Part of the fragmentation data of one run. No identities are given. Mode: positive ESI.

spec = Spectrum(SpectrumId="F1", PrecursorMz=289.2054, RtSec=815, peak_list={95.088: 14, 105.069: 19, 107.085: 18, 109.104: 14, 115.077: 15, 119.085: 8, 121.100: 10, 131.084: 10, 133.102: 36, 134.111: 7, 135.117: 10, 143.084: 7, 145.105: 11, 159.116: 100, 160.120: 14, 173.134: 23, 183.120: 9, 185.135: 9, 213.167: 7, 215.179: 16, 219.138: 8, 243.174: 13})

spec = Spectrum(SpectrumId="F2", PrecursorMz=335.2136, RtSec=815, peak_list={81.069: 6, 95.085: 6, 109.098: 3, 115.077: 11, 119.084: 6, 133.101: 15, 145.102: 4, 147.117: 7, 159.117: 39, 160.119: 6, 173.134: 8, 185.132: 5, 187.147: 5, 199.146: 4, 215.180: 35, 216.183: 8, 243.174: 72, 244.179: 15, 271.205: 8, 289.215: 100, 290.220: 23, 299.202: 4})

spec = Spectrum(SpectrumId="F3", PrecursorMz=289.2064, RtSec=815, peak_list={69.070: 7, 81.071: 9, 91.053: 8, 95.084: 10, 105.071: 12, 107.085: 11, 109.102: 6, 115.070: 10, 119.088: 6, 131.085: 6, 133.101: 22, 135.114: 5, 143.085: 7, 145.099: 15, 147.116: 8, 159.117: 100, 160.118: 21, 173.137: 19, 185.135: 8, 213.165: 8, 215.178: 15, 243.179: 9})

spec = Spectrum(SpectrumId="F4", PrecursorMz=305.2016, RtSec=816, peak_list={81.070: 10, 85.064: 87, 93.069: 9, 95.086: 18, 105.070: 8, 107.086: 9, 109.102: 13, 119.084: 10, 133.100: 35, 134.100: 8, 145.099: 15, 147.119: 12, 157.100: 7, 159.116: 10, 171.121: 9, 185.131: 8, 201.168: 18, 213.163: 20, 231.174: 22, 241.195: 26, 259.204: 100, 260.209: 21})

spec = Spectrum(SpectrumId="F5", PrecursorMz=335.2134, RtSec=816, peak_list={81.070: 4, 95.087: 5, 105.070: 3, 115.075: 10, 133.102: 9, 145.101: 3, 147.116: 5, 159.117: 35, 160.119: 5, 173.132: 11, 177.125: 4, 185.134: 6, 187.145: 3, 215.180: 32, 216.184: 6, 225.164: 3, 243.175: 78, 244.180: 12, 271.203: 9, 289.216: 100, 290.218: 23, 299.200: 4})

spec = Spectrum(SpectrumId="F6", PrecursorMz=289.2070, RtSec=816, peak_list={69.069: 7, 81.071: 5, 93.067: 6, 95.087: 6, 105.070: 10, 107.086: 7, 115.074: 11, 119.085: 7, 121.099: 5, 131.089: 4, 133.100: 17, 143.087: 6, 145.100: 9, 159.117: 100, 160.119: 15, 161.132: 6, 173.133: 14, 185.135: 7, 213.161: 5, 215.180: 11, 219.140: 5, 243.175: 11})

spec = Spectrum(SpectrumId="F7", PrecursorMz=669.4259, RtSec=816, peak_list={289.215: 100, 290.218: 20, 291.219: 3, 299.199: 3, 317.212: 30, 318.216: 5, 335.221: 42, 336.223: 11})

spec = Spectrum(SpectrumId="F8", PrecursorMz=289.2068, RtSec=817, peak_list={69.069: 7, 81.069: 6, 91.055: 4, 95.085: 6, 105.069: 9, 107.083: 6, 115.076: 9, 119.084: 8, 133.101: 15, 143.086: 6, 145.101: 8, 147.117: 4, 159.116: 100, 160.120: 13, 161.130: 5, 173.132: 19, 183.116: 3, 185.134: 6, 215.181: 14, 216.182: 4, 219.136: 8, 243.175: 10})

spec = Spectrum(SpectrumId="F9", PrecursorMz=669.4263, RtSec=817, peak_list={289.215: 100, 290.219: 19, 317.210: 26, 318.212: 5, 335.220: 37, 336.224: 8})

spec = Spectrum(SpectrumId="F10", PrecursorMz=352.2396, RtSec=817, peak_list={115.074: 4, 133.100: 3, 159.117: 9, 195.136: 3, 215.178: 12, 216.179: 2, 243.173: 34, 244.177: 7, 271.207: 5, 289.216: 100, 290.219: 21, 291.219: 2, 299.201: 4, 317.211: 2})

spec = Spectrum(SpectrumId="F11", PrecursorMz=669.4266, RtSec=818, peak_list={289.216: 100, 290.219: 18, 299.200: 2, 317.211: 27, 318.214: 5, 335.221: 41, 336.224: 9})

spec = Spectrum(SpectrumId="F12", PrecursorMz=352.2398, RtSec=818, peak_list={115.075: 3, 159.116: 6, 215.178: 9, 243.174: 31, 244.179: 7, 271.202: 5, 289.215: 100, 290.220: 21, 291.228: 2, 299.203: 4, 317.205: 2})

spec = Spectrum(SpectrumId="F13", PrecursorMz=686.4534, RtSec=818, peak_list={289.215: 32, 290.219: 6, 317.210: 15, 318.212: 3, 335.221: 100, 336.226: 21, 337.226: 3, 352.248: 55, 353.252: 14})

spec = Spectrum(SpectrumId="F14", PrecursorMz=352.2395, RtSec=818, peak_list={115.076: 2, 133.104: 3, 159.115: 8, 215.180: 11, 243.174: 32, 244.176: 5, 271.205: 4, 289.216: 100, 290.218: 21, 291.221: 3, 299.199: 4, 317.212: 3})

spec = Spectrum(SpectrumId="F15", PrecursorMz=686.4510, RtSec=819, peak_list={289.216: 34, 290.220: 5, 317.213: 14, 318.212: 3, 335.221: 100, 336.226: 20, 337.227: 2, 352.247: 52, 353.249: 13})

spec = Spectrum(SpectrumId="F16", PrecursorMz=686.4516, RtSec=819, peak_list={289.216: 30, 290.217: 7, 317.210: 15, 318.215: 4, 335.221: 100, 336.226: 19, 337.225: 3, 352.247: 55, 353.251: 11})

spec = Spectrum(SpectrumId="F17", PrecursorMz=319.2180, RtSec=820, peak_list={79.053: 5, 81.070: 11, 91.055: 6, 93.068: 8, 95.086: 13, 101.060: 6, 105.071: 12, 107.087: 8, 109.101: 5, 119.086: 7, 121.102: 6, 131.087: 4, 133.101: 100, 134.105: 10, 139.111: 5, 145.099: 5, 147.117: 10, 159.116: 15, 161.131: 7, 173.135: 4, 215.182: 5, 301.216: 4})

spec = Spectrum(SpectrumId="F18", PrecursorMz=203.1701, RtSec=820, peak_list={79.052: 7, 81.070: 18, 83.083: 5, 91.056: 26, 93.068: 14, 95.084: 17, 105.069: 100, 106.076: 12, 107.084: 9, 109.103: 8, 117.070: 11, 118.075: 7, 119.086: 75, 131.087: 14, 133.101: 17, 145.102: 14, 147.114: 42, 161.138: 9})

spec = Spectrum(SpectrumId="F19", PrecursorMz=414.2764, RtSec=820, peak_list={93.069: 6, 95.086: 3, 119.084: 4, 129.056: 6, 133.100: 61, 134.104: 6, 139.116: 4, 159.114: 4, 199.150: 3, 211.131: 6, 213.166: 3, 215.179: 6, 223.135: 9, 237.174: 4, 255.213: 6, 273.229: 8, 301.223: 11, 303.239: 6, 319.225: 100, 320.229: 22, 321.235: 5, 335.222: 3})

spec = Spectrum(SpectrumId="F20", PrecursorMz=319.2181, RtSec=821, peak_list={81.070: 10, 91.055: 5, 93.070: 7, 95.085: 11, 101.060: 5, 105.071: 10, 107.084: 9, 109.101: 5, 119.086: 7, 121.101: 5, 129.053: 5, 131.085: 4, 133.101: 100, 134.104: 10, 135.115: 4, 139.110: 5, 145.103: 4, 147.116: 7, 159.115: 11, 161.131: 5, 215.185: 4, 273.219: 6})

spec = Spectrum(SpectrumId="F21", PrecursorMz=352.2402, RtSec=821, peak_list={115.076: 3, 133.102: 8, 147.112: 2, 159.117: 5, 215.180: 11, 216.186: 2, 243.173: 30, 244.176: 4, 271.204: 5, 289.215: 100, 290.220: 19, 299.200: 5})

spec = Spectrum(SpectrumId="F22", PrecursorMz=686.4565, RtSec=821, peak_list={289.217: 33, 290.216: 7, 317.213: 16, 318.216: 5, 333.208: 21, 334.208: 10, 335.221: 100, 336.222: 30, 337.222: 3, 350.225: 3, 351.232: 3, 352.249: 53, 353.252: 12, 354.256: 3, 355.189: 4})

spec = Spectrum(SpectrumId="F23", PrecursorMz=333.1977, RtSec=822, peak_list={95.086: 5, 105.072: 4, 115.076: 10, 131.088: 4, 133.101: 77, 134.104: 6, 147.116: 5, 159.117: 36, 173.134: 7, 177.127: 5, 185.131: 7, 195.136: 4, 215.180: 57, 216.184: 6, 243.174: 73, 244.178: 7, 259.168: 7, 271.204: 6, 287.199: 9, 289.216: 100, 290.217: 11, 299.204: 4})

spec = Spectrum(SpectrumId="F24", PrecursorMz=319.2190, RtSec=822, peak_list={79.053: 3, 81.069: 10, 91.053: 8, 93.070: 9, 95.085: 11, 101.061: 9, 105.069: 14, 107.085: 10, 109.102: 5, 119.084: 9, 121.102: 5, 129.055: 4, 131.087: 3, 133.101: 100, 134.104: 13, 139.112: 4, 145.100: 4, 147.117: 9, 159.119: 9, 161.129: 4, 173.131: 3, 273.223: 5})

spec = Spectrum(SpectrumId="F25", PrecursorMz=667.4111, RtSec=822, peak_list={287.201: 13, 288.203: 2, 289.215: 100, 290.220: 10, 315.195: 15, 316.200: 3, 317.210: 35, 318.213: 4, 333.205: 43, 334.207: 12, 335.221: 49, 336.222: 6})

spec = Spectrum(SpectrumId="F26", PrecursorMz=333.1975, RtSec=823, peak_list={81.070: 4, 91.055: 3, 105.071: 5, 115.075: 8, 131.085: 4, 133.101: 100, 134.105: 11, 159.117: 21, 173.131: 7, 213.164: 4, 215.180: 48, 216.183: 6, 241.193: 4, 243.174: 47, 244.177: 5, 259.170: 8, 271.205: 5, 287.201: 16, 288.202: 4, 289.216: 63, 290.218: 6, 299.200: 5})

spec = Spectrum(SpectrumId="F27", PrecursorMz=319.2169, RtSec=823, peak_list={81.070: 11, 91.055: 4, 93.070: 11, 95.085: 15, 101.061: 8, 105.069: 12, 107.085: 8, 109.099: 6, 119.086: 7, 121.099: 6, 133.101: 100, 134.104: 14, 135.118: 4, 145.101: 8, 147.117: 9, 159.116: 12, 161.132: 4, 173.134: 5, 187.146: 4, 215.178: 5, 273.221: 9, 301.217: 7})

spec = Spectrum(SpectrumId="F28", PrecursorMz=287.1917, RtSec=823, peak_list={69.070: 9, 81.069: 5, 95.083: 7, 105.069: 15, 115.074: 10, 119.085: 12, 131.085: 9, 133.100: 46, 134.105: 4, 143.085: 10, 145.101: 13, 147.116: 6, 157.102: 15, 159.117: 100, 160.119: 4, 173.135: 19, 185.131: 14, 187.152: 4, 213.164: 9, 215.175: 16, 219.137: 6, 243.176: 12})

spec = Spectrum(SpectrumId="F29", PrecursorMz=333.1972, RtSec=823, peak_list={91.053: 3, 105.071: 4, 115.075: 4, 131.086: 3, 133.101: 100, 134.106: 7, 145.102: 3, 157.101: 3, 159.117: 15, 173.132: 3, 213.160: 3, 215.180: 41, 216.183: 5, 241.192: 4, 243.173: 25, 244.177: 3, 259.170: 7, 287.200: 15, 288.203: 4, 289.216: 34, 290.215: 4, 297.181: 2})

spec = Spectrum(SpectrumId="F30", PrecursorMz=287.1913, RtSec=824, peak_list={69.069: 9, 91.056: 12, 93.070: 7, 95.086: 8, 105.071: 18, 115.073: 24, 119.087: 11, 131.083: 12, 133.100: 77, 134.106: 9, 143.086: 14, 145.099: 14, 157.104: 22, 159.118: 100, 173.135: 18, 185.134: 15, 187.148: 7, 213.164: 17, 215.180: 25, 219.138: 10, 243.169: 9, 259.172: 8})

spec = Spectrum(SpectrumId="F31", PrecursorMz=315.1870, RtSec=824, peak_list={91.058: 6, 93.068: 7, 95.086: 7, 105.070: 8, 107.086: 9, 119.083: 6, 121.065: 6, 131.083: 13, 133.100: 100, 134.103: 9, 145.098: 9, 147.073: 8, 157.099: 8, 159.115: 12, 173.126: 9, 185.127: 6, 213.163: 7, 214.158: 6, 215.180: 20, 216.179: 7, 243.179: 11, 271.202: 11})

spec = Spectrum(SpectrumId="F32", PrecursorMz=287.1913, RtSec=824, peak_list={69.071: 9, 81.070: 8, 91.054: 6, 93.071: 8, 97.065: 6, 105.071: 19, 107.088: 9, 115.074: 13, 119.087: 11, 131.083: 11, 133.101: 65, 143.084: 10, 145.101: 22, 147.120: 8, 157.100: 27, 159.116: 100, 173.130: 19, 185.134: 11, 213.164: 15, 215.176: 17, 219.140: 7, 243.172: 7})

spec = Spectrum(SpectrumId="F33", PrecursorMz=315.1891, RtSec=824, peak_list={81.077: 7, 91.053: 12, 93.071: 7, 97.063: 9, 105.072: 10, 109.103: 7, 119.085: 9, 131.087: 19, 133.102: 100, 134.107: 15, 135.114: 16, 145.102: 27, 149.129: 8, 157.095: 7, 159.116: 21, 173.146: 7, 187.160: 10, 210.098: 6, 213.169: 8, 215.181: 29, 243.174: 13, 271.207: 6})

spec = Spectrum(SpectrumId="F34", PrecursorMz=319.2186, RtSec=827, peak_list={81.070: 29, 93.069: 23, 95.086: 22, 105.070: 23, 107.085: 20, 119.085: 18, 121.101: 23, 131.086: 18, 133.101: 59, 145.102: 41, 159.118: 52, 161.131: 22, 177.128: 27, 185.133: 20, 195.137: 21, 199.149: 32, 255.208: 25, 273.220: 100, 274.224: 20, 283.206: 23, 301.216: 83, 302.218: 19})

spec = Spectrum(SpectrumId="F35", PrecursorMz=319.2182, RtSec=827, peak_list={81.069: 28, 93.070: 26, 95.086: 20, 105.070: 29, 107.085: 24, 119.086: 20, 121.101: 24, 131.085: 25, 133.101: 64, 145.101: 45, 159.117: 56, 161.132: 24, 177.126: 27, 185.132: 23, 195.138: 24, 199.148: 38, 255.209: 27, 273.221: 100, 274.225: 23, 283.207: 28, 301.216: 94, 302.219: 19})

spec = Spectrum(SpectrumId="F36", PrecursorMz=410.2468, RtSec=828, peak_list={95.087: 6, 107.085: 4, 113.022: 8, 133.103: 11, 147.114: 8, 157.100: 5, 161.133: 6, 185.135: 5, 186.139: 4, 187.146: 49, 188.153: 10, 189.090: 8, 203.180: 10, 229.132: 4, 271.204: 6, 279.174: 14, 280.173: 6, 297.184: 100, 298.187: 24, 299.199: 9, 315.195: 16, 316.202: 8})

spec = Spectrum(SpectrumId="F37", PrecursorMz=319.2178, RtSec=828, peak_list={81.070: 30, 93.070: 25, 95.086: 25, 105.070: 25, 107.085: 22, 119.085: 21, 121.100: 24, 131.086: 20, 133.101: 69, 145.101: 44, 159.117: 52, 161.132: 25, 177.127: 25, 185.133: 22, 195.137: 21, 199.148: 38, 255.210: 27, 273.220: 100, 274.223: 23, 283.205: 26, 301.215: 85, 302.219: 19})

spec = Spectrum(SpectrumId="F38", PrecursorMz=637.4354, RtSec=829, peak_list={133.103: 7, 161.132: 4, 283.208: 9, 301.216: 100, 302.220: 22, 303.218: 3, 319.225: 17, 320.230: 7})

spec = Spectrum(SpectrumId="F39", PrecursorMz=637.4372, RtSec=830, peak_list={133.100: 8, 161.130: 4, 283.205: 9, 301.216: 100, 302.218: 18, 319.225: 19, 320.228: 3})

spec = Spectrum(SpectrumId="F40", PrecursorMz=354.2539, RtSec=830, peak_list={93.068: 8, 133.100: 15, 145.103: 9, 147.114: 6, 159.122: 6, 161.131: 9, 163.111: 7, 167.108: 7, 175.143: 6, 177.128: 6, 189.121: 6, 195.136: 20, 199.152: 11, 243.174: 8, 255.211: 13, 265.191: 6, 273.218: 31, 274.228: 7, 283.202: 23, 289.218: 5, 301.219: 100, 302.219: 25})

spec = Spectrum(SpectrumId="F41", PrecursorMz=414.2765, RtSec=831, peak_list={95.084: 4, 105.073: 4, 129.056: 5, 133.102: 56, 134.108: 5, 145.106: 4, 147.116: 7, 159.119: 3, 161.129: 4, 205.138: 3, 211.134: 3, 215.172: 3, 223.130: 8, 223.170: 3, 225.156: 3, 255.211: 3, 273.215: 3, 274.214: 3, 301.220: 5, 301.253: 3, 319.226: 100, 320.233: 21})

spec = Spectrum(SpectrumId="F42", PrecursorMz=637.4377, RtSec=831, peak_list={133.101: 9, 161.136: 3, 283.207: 6, 284.203: 3, 301.217: 100, 302.221: 20, 303.213: 4, 319.228: 22, 320.233: 5})

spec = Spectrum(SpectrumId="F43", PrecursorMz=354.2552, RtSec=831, peak_list={81.071: 6, 107.086: 5, 115.076: 5, 131.083: 5, 133.101: 19, 135.115: 6, 145.101: 8, 159.116: 9, 161.137: 5, 163.111: 5, 175.146: 8, 177.123: 6, 195.142: 10, 199.150: 9, 255.209: 10, 265.198: 8, 273.223: 28, 274.228: 6, 283.210: 16, 301.216: 100, 302.220: 25, 319.228: 6})

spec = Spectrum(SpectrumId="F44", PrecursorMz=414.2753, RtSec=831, peak_list={81.070: 3, 93.070: 3, 95.086: 3, 101.060: 4, 129.053: 5, 133.101: 49, 134.104: 6, 147.114: 6, 155.073: 4, 161.133: 3, 211.129: 3, 211.161: 3, 215.181: 4, 223.138: 5, 255.210: 4, 263.170: 4, 273.234: 3, 301.215: 5, 302.221: 3, 319.227: 100, 320.230: 23, 321.229: 4})

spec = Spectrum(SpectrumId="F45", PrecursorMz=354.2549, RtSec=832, peak_list={81.068: 6, 95.089: 10, 97.067: 7, 105.069: 8, 115.076: 8, 133.101: 20, 145.104: 11, 159.116: 17, 161.131: 6, 175.149: 6, 195.139: 19, 199.145: 8, 255.214: 7, 265.189: 8, 273.221: 40, 274.220: 8, 283.205: 22, 284.214: 6, 301.216: 100, 302.220: 15, 303.220: 5, 319.218: 6})

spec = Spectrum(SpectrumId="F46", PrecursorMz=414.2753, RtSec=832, peak_list={95.083: 4, 107.084: 4, 115.072: 4, 129.052: 4, 133.101: 48, 134.104: 3, 139.110: 2, 145.099: 3, 147.115: 4, 159.121: 4, 173.133: 5, 197.115: 2, 215.193: 3, 216.186: 2, 223.133: 7, 225.148: 4, 229.191: 3, 255.208: 3, 273.226: 6, 301.212: 9, 319.227: 100, 320.235: 20})

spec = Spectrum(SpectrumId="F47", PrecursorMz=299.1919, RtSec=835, peak_list={81.069: 42, 91.052: 34, 93.070: 95, 95.085: 71, 105.070: 57, 107.086: 61, 119.084: 59, 131.086: 66, 133.102: 100, 143.087: 55, 145.101: 98, 147.119: 32, 157.102: 46, 159.118: 88, 161.131: 64, 171.113: 39, 185.131: 43, 197.130: 42, 199.150: 32, 227.181: 39, 255.210: 40, 273.218: 90})

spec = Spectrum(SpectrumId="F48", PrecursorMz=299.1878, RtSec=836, peak_list={81.070: 39, 93.071: 54, 95.085: 81, 105.069: 73, 107.086: 68, 119.086: 41, 131.086: 56, 133.100: 100, 135.117: 28, 143.090: 49, 145.100: 96, 157.101: 26, 159.118: 64, 161.131: 37, 167.103: 24, 171.118: 31, 185.133: 37, 189.129: 26, 199.146: 44, 227.175: 35, 273.221: 55, 283.203: 32})

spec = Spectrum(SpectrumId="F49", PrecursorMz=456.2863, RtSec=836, peak_list={121.164: 5, 131.080: 9, 133.101: 17, 134.107: 4, 159.117: 8, 161.130: 5, 207.133: 6, 208.146: 6, 227.182: 5, 283.204: 8, 283.275: 7, 284.197: 5, 301.215: 100, 302.217: 22, 359.279: 4, 361.227: 8})

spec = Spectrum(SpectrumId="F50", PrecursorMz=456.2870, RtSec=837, peak_list={105.089: 3, 107.087: 3, 121.100: 5, 131.090: 4, 133.101: 17, 134.103: 5, 145.103: 6, 159.118: 3, 167.134: 4, 173.137: 3, 187.146: 3, 193.144: 3, 201.115: 3, 207.138: 7, 265.187: 4, 273.188: 4, 283.207: 14, 284.210: 4, 301.215: 100, 302.224: 18, 303.219: 11, 361.234: 3})

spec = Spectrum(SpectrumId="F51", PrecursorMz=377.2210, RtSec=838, peak_list={81.068: 7, 91.054: 8, 93.069: 9, 107.088: 10, 119.079: 7, 121.098: 9, 125.093: 20, 131.086: 10, 133.101: 24, 135.118: 100, 139.112: 9, 145.104: 11, 147.119: 7, 161.092: 10, 167.108: 7, 173.092: 8, 183.115: 7, 199.149: 8, 243.206: 9, 257.189: 7, 271.211: 9, 301.216: 11})

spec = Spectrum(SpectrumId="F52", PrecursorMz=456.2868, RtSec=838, peak_list={123.113: 3, 131.088: 7, 133.100: 23, 145.099: 6, 159.121: 4, 162.111: 3, 201.160: 4, 207.142: 6, 245.160: 5, 250.167: 3, 253.190: 3, 255.199: 3, 265.197: 3, 283.201: 16, 284.207: 5, 299.189: 4, 301.214: 100, 302.219: 27, 303.230: 7, 343.224: 4, 361.234: 4, 362.221: 3})

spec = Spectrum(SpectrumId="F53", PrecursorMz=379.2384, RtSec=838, peak_list={81.073: 8, 91.061: 7, 93.068: 12, 95.085: 7, 107.082: 6, 119.087: 7, 121.100: 7, 125.097: 14, 131.085: 9, 133.100: 19, 135.118: 100, 136.119: 11, 139.110: 9, 147.115: 9, 159.122: 9, 161.136: 7, 167.107: 20, 175.157: 7, 197.129: 8, 199.151: 7, 301.218: 20, 302.213: 7})

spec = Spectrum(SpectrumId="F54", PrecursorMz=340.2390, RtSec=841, peak_list={81.066: 6, 86.062: 5, 93.066: 5, 95.085: 19, 105.071: 7, 107.086: 10, 113.105: 6, 119.085: 8, 131.087: 17, 133.101: 69, 134.103: 9, 145.101: 11, 149.094: 5, 157.100: 8, 171.112: 9, 185.137: 8, 187.150: 73, 188.153: 15, 227.180: 100, 228.186: 28, 245.191: 47, 246.193: 5})

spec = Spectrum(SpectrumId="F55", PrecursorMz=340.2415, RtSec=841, peak_list={81.071: 6, 95.086: 23, 105.070: 7, 107.086: 8, 111.080: 5, 113.095: 5, 119.085: 8, 131.088: 12, 133.101: 64, 134.099: 11, 135.120: 6, 145.102: 11, 147.115: 6, 149.095: 5, 157.099: 12, 185.139: 6, 187.148: 100, 188.151: 17, 227.180: 92, 228.183: 19, 245.192: 50, 246.192: 13})

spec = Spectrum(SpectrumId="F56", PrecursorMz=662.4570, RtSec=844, peak_list={187.159: 7, 201.134: 7, 215.142: 5, 227.177: 35, 245.189: 64, 246.195: 21, 283.191: 8, 287.201: 6, 303.222: 6, 305.211: 100, 306.213: 23, 313.171: 6, 317.211: 5, 317.242: 7, 321.212: 7, 340.247: 82, 341.250: 13})

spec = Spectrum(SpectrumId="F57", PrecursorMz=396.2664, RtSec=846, peak_list={111.083: 6, 119.089: 5, 121.102: 5, 131.086: 5, 133.102: 100, 134.105: 4, 145.102: 4, 159.117: 6, 177.126: 4, 187.163: 6, 188.166: 4, 195.129: 4, 227.137: 5, 231.216: 4, 245.146: 5, 245.183: 4, 265.203: 4, 283.204: 16, 299.208: 4, 301.218: 45, 302.220: 15, 377.258: 4})

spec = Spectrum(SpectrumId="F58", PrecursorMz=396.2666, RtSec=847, peak_list={91.052: 6, 105.068: 7, 107.084: 5, 131.085: 12, 133.101: 100, 134.103: 13, 135.119: 5, 143.098: 4, 145.099: 5, 187.148: 5, 197.133: 5, 207.132: 6, 227.179: 7, 231.143: 4, 245.166: 5, 255.254: 4, 266.184: 5, 283.202: 10, 283.269: 5, 301.214: 84, 302.217: 20, 303.218: 5})

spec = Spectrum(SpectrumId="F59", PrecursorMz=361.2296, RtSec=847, peak_list={81.069: 25, 93.070: 15, 95.084: 22, 105.069: 20, 107.088: 20, 109.099: 13, 121.098: 14, 131.087: 29, 133.101: 100, 134.103: 15, 145.099: 33, 157.099: 12, 159.118: 9, 173.126: 9, 175.112: 20, 199.146: 10, 209.142: 10, 227.181: 23, 283.204: 13, 285.180: 10, 301.215: 55, 302.222: 12})

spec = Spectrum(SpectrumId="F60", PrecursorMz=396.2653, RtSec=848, peak_list={93.073: 4, 105.070: 6, 119.087: 4, 131.086: 7, 133.101: 100, 134.104: 15, 145.101: 5, 159.117: 7, 173.133: 3, 197.136: 5, 209.134: 3, 211.145: 3, 225.162: 5, 227.184: 9, 241.184: 3, 255.170: 4, 255.210: 4, 255.241: 4, 265.211: 3, 283.201: 11, 301.216: 88, 302.218: 17})

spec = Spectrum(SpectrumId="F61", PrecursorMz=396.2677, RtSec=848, peak_list={105.071: 6, 119.084: 4, 121.099: 4, 131.086: 4, 133.101: 100, 134.103: 11, 135.115: 4, 145.099: 8, 159.115: 6, 181.120: 6, 187.148: 3, 218.139: 4, 225.166: 4, 227.178: 7, 245.154: 5, 255.172: 4, 255.211: 6, 283.208: 13, 301.219: 70, 302.217: 23, 303.221: 6, 319.229: 4})

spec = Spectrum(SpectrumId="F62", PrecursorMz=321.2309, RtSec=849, peak_list={93.069: 11, 95.091: 12, 105.071: 14, 109.098: 9, 119.084: 11, 133.102: 100, 145.101: 13, 147.112: 10, 159.116: 45, 160.116: 14, 161.135: 13, 163.144: 10, 173.132: 10, 229.197: 17, 245.184: 12, 257.217: 10, 259.206: 13, 273.217: 12, 274.228: 12, 275.237: 36, 301.214: 11, 302.227: 12})

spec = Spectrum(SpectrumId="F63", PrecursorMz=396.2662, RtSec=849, peak_list={93.070: 4, 95.084: 5, 109.101: 6, 119.088: 4, 121.101: 5, 131.087: 8, 133.102: 100, 134.102: 18, 135.117: 5, 145.097: 8, 159.116: 7, 173.126: 6, 181.122: 7, 187.151: 7, 199.159: 5, 227.193: 7, 255.214: 7, 283.205: 11, 284.215: 6, 301.215: 93, 302.216: 22, 303.227: 10})

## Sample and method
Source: Eremophila simulans
Acquired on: micrOTOF-Q II
Material: leaf extract
Phylogenetic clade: h12
Setting: eremean
Dataset: Plant tribe Myoporeae: 291 species and subspecies
Accession: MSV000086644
